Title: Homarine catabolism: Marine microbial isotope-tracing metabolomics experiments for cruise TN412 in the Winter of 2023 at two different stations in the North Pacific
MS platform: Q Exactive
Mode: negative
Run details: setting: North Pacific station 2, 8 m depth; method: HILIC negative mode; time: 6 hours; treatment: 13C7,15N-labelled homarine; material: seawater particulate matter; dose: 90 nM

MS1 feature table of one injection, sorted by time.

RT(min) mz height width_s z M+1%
15.28 138.066 3.6e5 11 - -
15.28 98.024 3.4e5 14 - -
15.28 149.046 3.1e5 12 - -
15.28 99.019 3.1e5 7 - -
15.28 97.040 3.0e5 11 - -
15.28 69.008 2.9e5 12 - -
15.28 146.071 2.8e5 9 - -
15.28 146.035 2.5e5 11 - -
15.28 172.062 2.5e5 12 - -
15.28 137.035 2.4e5 11 - -
15.28 76.003 2.2e5 10 - -
15.28 94.004 1.9e5 11 - -
15.28 150.030 1.5e5 10 - -
15.30 61.115 2.4e5 20 - -
15.31 249.977 3.4e5 11 - -
15.31 143.107 1.9e5 19 - -
15.34 189.078 3.7e5 11 - -
15.34 116.024 3.6e5 15 - -
15.34 160.051 3.1e5 12 - -
15.34 173.083 2.5e5 10 - -
15.34 187.062 2.4e5 11 - -
15.34 117.019 1.9e5 13 - -
15.34 98.035 1.8e5 9 - -
15.34 173.046 1.8e5 11 - -
15.34 84.008 1.5e5 10 - -
15.34 76.969 1.5e5 16 - -
15.34 117.045 1.2e5 5 - -
15.36 434.814 2.4e5 12 - -
15.38 147.067 4.8e5 15 - -
15.38 93.033 4.4e5 31 - -
15.38 336.859 3.4e5 5 - -
15.38 100.985 2.4e5 59 - -
15.38 89.013 2.2e5 9 - -
15.38 184.062 1.8e5 7 - -
15.38 202.073 1.8e5 6 - -
15.38 133.040 1.6e5 13 - -
15.38 201.078 9.5e4 6 - -
15.38 183.067 8.2e4 5 - -
15.39 121.040 3.4e5 12 - -
15.39 161.046 2.8e5 5 - -
15.39 76.987 2.6e5 14 - -
15.39 84.019 2.5e5 9 - -
15.39 114.019 1.7e5 7 - -
15.39 98.966 1.6e5 5 - -
15.39 139.050 1.4e5 8 - -
15.39 108.039 1.2e5 8 - -
15.39 164.046 1.2e5 13 - -
15.39 61.027 1.1e5 15 - -
15.41 91.021 3.5e5 70 - -
15.41 141.001 1.4e5 19 - -
15.42 214.081 1.3e5 25 - -
15.42 63.999 8.3e4 34 - -
15.44 107.037 6.5e4 6 - -
15.46 283.265 8.8e4 39 - -
15.46 184.007 8.3e4 16 - -
15.46 436.811 5.9e4 6 - -
15.47 98.966 1.1e5 18 - -
15.47 212.017 4.6e4 23 - -
15.50 61.001 3.7e5 13 - -
15.50 154.965 1.4e5 9 - -
15.50 196.885 9.8e4 12 - -
15.52 336.847 8.6e4 13 - -
15.52 358.829 5.7e4 29 - -
15.54 128.967 8.1e4 11 - -
15.55 110.024 4.9e4 7 - -
15.55 117.019 4.1e4 13 - -
15.57 238.891 5.7e4 25 - -
15.57 254.857 4.2e4 16 - -
15.60 238.879 9.5e4 24 - -
15.60 117.928 4.9e4 20 - -
15.60 151.039 4.5e4 11 - -
15.60 97.009 4.3e4 8 - -
15.61 84.027 5.9e4 10 - -
15.61 146.054 5.0e4 13 - -
15.61 102.055 4.7e4 11 - -
15.63 191.019 8.6e4 13 - -
15.64 174.067 7.2e4 14 - -
15.64 151.062 6.6e4 14 - -
15.64 122.071 4.5e4 65 - -
15.64 148.062 4.4e4 23 - -
15.64 159.030 4.2e4 8 - -
15.64 176.082 4.1e4 21 - -
15.66 278.871 4.9e4 29 - -
15.69 61.017 4.9e5 5 - -
15.69 61.036 6.6e4 33 - -
15.69 211.912 6.2e4 13 - -
15.73 61.017 2.9e5 10 - -
15.74 192.910 6.0e4 55 - -
15.74 194.906 4.8e4 11 - -
15.74 226.886 4.8e4 6 - -
15.79 176.932 1.4e5 42 - -
15.79 132.983 1.2e5 18 - -
15.79 103.998 6.5e4 23 - -
15.79 71.013 5.3e4 33 - -
15.81 122.035 3.3e5 28 - -
15.81 117.045 5.5e4 21 - -
15.84 214.081 1.1e5 16 - -
15.85 225.089 6.4e4 72 - -
15.85 211.074 4.8e4 11 - -
15.85 100.003 4.1e4 54 - -
15.87 158.934 8.9e4 33 - -
15.87 117.018 5.7e4 13 - -
15.87 276.880 5.2e4 17 - -
15.87 234.923 4.4e4 43 - -
15.89 242.904 6.7e4 33 - -
15.89 204.089 6.1e4 46 - -
15.89 171.138 4.3e4 8 - -
15.95 175.024 1.2e5 10 - -
15.97 194.930 5.3e4 65 - -
16.01 148.112 4.7e4 19 - -
16.03 117.020 5.8e4 20 - -
16.05 61.001 2.4e5 9 - -
16.05 172.051 5.0e4 33 - -
16.06 61.017 2.6e5 7 - -
16.08 164.082 7.5e4 42 - -
16.09 122.035 4.6e5 17 - -
16.09 115.075 2.1e5 35 - -
16.09 127.050 7.6e4 16 - -
16.09 177.041 5.7e4 6 - -
16.09 117.045 5.2e4 28 - -
16.09 94.963 4.7e4 33 - -
16.09 97.003 4.4e4 10 - -
16.16 211.912 6.1e4 16 - -
16.16 61.036 6.0e4 32 - -
16.16 112.985 4.7e4 60 - -
16.19 115.029 5.6e4 42 - -
16.19 143.035 5.2e4 58 - -
16.21 107.037 6.4e4 40 - -
16.22 61.037 4.2e4 7 - -
16.25 61.004 5.9e4 42 - -
16.25 386.034 5.7e4 10 - -
16.25 78.918 5.2e4 49 - -
16.27 135.067 7.1e4 58 - -
16.27 80.011 5.8e4 65 - -
16.30 61.001 3.2e5 16 - -
16.30 240.871 8.9e4 15 - -
16.30 162.893 5.3e4 11 - -
16.30 239.871 5.0e4 9 - -
16.30 242.873 4.3e4 10 - -
16.32 116.928 3.2e5 52 - -
16.32 234.872 6.8e4 12 - -
16.32 237.871 6.3e4 17 - -
16.33 115.075 1.8e5 9 - -
16.35 122.035 4.1e5 28 - -
16.35 144.056 1.4e5 43 - -
16.35 98.966 7.0e4 4 - -
16.35 238.870 5.7e4 15 - -
16.35 93.045 5.7e4 25 - -
16.35 97.003 5.2e4 25 - -
16.35 218.068 4.5e4 25 - -
16.36 100.985 1.9e5 163 - -
16.36 117.020 6.9e4 13 - -
16.36 119.035 4.4e4 43 - -
16.44 282.897 4.1e4 13 - -
16.48 82.040 4.4e5 60 - -
16.48 117.020 1.1e5 4 - -
16.48 147.056 5.8e4 32 - -
16.48 121.059 4.8e4 66 - -
16.48 176.046 4.6e4 58 - -
16.48 112.998 4.6e4 45 - -
16.48 148.112 4.2e4 28 - -
16.48 164.065 4.1e4 9 - -
16.49 159.030 5.1e4 52 - -
16.49 129.030 4.6e4 54 - -
16.51 115.075 2.1e5 101 - -
16.52 191.057 7.7e4 29 - -
16.52 188.057 6.0e4 72 - -
16.52 126.030 4.3e4 10 - -
16.54 73.016 6.3e4 21 - -
16.57 61.027 7.3e4 21 - -
16.58 117.020 5.8e4 14 - -
16.58 84.044 5.5e4 42 - -
16.62 211.912 4.9e4 15 - -
16.66 166.054 1.8e5 226 - -
16.66 131.082 5.8e4 13 - -
16.66 116.034 4.5e4 4 - -
16.68 169.051 5.7e4 27 - -
16.68 94.963 4.6e4 44 - -
16.69 61.017 3.0e5 14 - -
16.69 138.066 1.7e5 11 - -
16.69 111.019 1.4e5 43 - -
16.69 213.074 1.4e5 7 - -
16.69 98.966 7.0e4 25 - -
16.69 188.094 4.7e4 99 - -
16.71 236.915 4.8e4 10 - -
16.71 245.914 4.0e4 10 - -
16.72 196.062 5.5e4 17 - -
16.74 95.979 7.4e4 17 - -
16.74 256.947 4.6e4 31 - -
16.77 76.969 1.4e5 192 - -
16.77 253.903 5.3e4 17 - -
16.79 304.921 4.3e4 19 - -
16.79 283.638 4.2e4 301 - -
16.83 136.051 4.8e5 19 - -
16.83 117.020 7.1e4 11 - -
16.83 204.089 5.6e4 42 - -
16.85 230.105 5.0e4 94 - -
16.85 108.044 4.5e4 11 - -
16.87 118.926 4.5e4 57 - -
16.88 61.017 2.9e5 8 - -
